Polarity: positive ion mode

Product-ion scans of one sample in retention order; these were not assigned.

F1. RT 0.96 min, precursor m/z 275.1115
m/z:
86.0553 94.0693 111.0789 125.0521 139.0364 152.9886 177.0359 195.1485 229.0414 238.0706 238.1068 247.0467 258.1291 275.1087
Abundance:
627 763 709 709 790 599 572 763 572 572 654 627 709 10000

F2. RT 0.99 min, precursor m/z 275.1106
m/z:
97.0673 142.0430 172.0361 176.0451 212.1638 221.0804 221.9434 234.0868 244.0917 247.0811 256.1499 257.0163 259.1127 275.1090
Abundance:
548 585 475 603 530 987 493 512 530 475 493 567 1152 10000

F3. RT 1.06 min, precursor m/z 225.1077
m/z:
105.9208 121.1033 123.0388 139.0450 139.1122 150.0673 151.0694 154.0515 179.1185 194.0814 198.0647 212.0576 214.0742 225.1093
Abundance:
350 363 413 450 413 363 338 388 388 463 312 413 388 10000

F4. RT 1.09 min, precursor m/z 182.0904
m/z:
119.0839 123.0443 123.0767 125.1133 137.0646 137.1021 139.1172 141.9580 153.0937 159.9646 165.0896 165.1346 168.0389 182.0879
Abundance:
6083 3514 3651 3514 4732 4866 4732 3785 3785 4190 7704 4326 4326 10000

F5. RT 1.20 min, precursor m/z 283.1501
m/z:
84.0825 95.0870 112.1151 168.0406 211.0769 220.1089 223.0220 223.0992 256.0942 265.1348 267.1610 275.1106 281.0999 283.1490
Abundance:
955 1306 1115 1592 988 1019 1051 1656 1051 1242 1210 1051 955 10000

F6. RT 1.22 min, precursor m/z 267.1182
m/z:
145.0291 156.0402 174.0612 177.0676 207.0686 220.0541 226.0403 235.9902 239.0463 249.1313 257.1077 265.0394 265.0710 267.1191
Abundance:
765 853 853 735 735 853 883 823 912 765 853 823 765 10000

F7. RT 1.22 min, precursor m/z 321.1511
m/z:
151.0958 158.0258 174.0438 185.0478 186.0160 200.0874 221.0789 233.0002 233.0782 279.0970 292.9716 303.1401 304.1434 321.1512
Abundance:
833 1142 926 1019 988 1235 1142 803 895 957 1019 2964 1666 10000

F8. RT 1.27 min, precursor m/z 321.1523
m/z:
165.0564 168.0559 170.1005 192.0681 192.8934 199.0485 206.0949 225.9415 229.0777 299.9853 303.1461 319.1351 319.1851 321.1520
Abundance:
1230 947 883 1136 820 1041 978 883 851 1230 2113 2302 1609 10000

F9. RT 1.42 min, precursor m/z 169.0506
m/z:
109.0262 109.0600 111.0076 124.0138 126.0294 127.0318 127.0750 138.0400 141.0544 151.0316 151.0746 160.0571 165.0058 169.0489
Abundance:
832 391 631 421 962 311 351 311 5059 331 1182 361 271 10000

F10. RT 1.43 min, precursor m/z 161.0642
m/z:
114.1040 121.0731 126.0440 129.0379 131.0345 138.0439 143.9951 145.0172 147.0513 148.0612 159.0043 161.0648
Abundance:
621 473 769 651 917 2693 769 651 1006 828 947 10000

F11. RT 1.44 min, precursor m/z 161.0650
m/z:
97.0282 104.0314 118.9451 126.0445 129.0397 138.0457 139.0467 147.0494 148.0585 161.0647
Abundance:
459 718 519 419 439 499 839 1876 499 10000

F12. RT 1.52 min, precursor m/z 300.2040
m/z:
89.0608 99.0067 133.0854 137.0576 156.0350 177.1117 181.0934 196.1057 207.0945 229.0253 281.1363 283.1786 284.1760 298.1339
Abundance:
3149 706 3501 756 706 2241 1033 831 680 731 1058 10000 2343 731
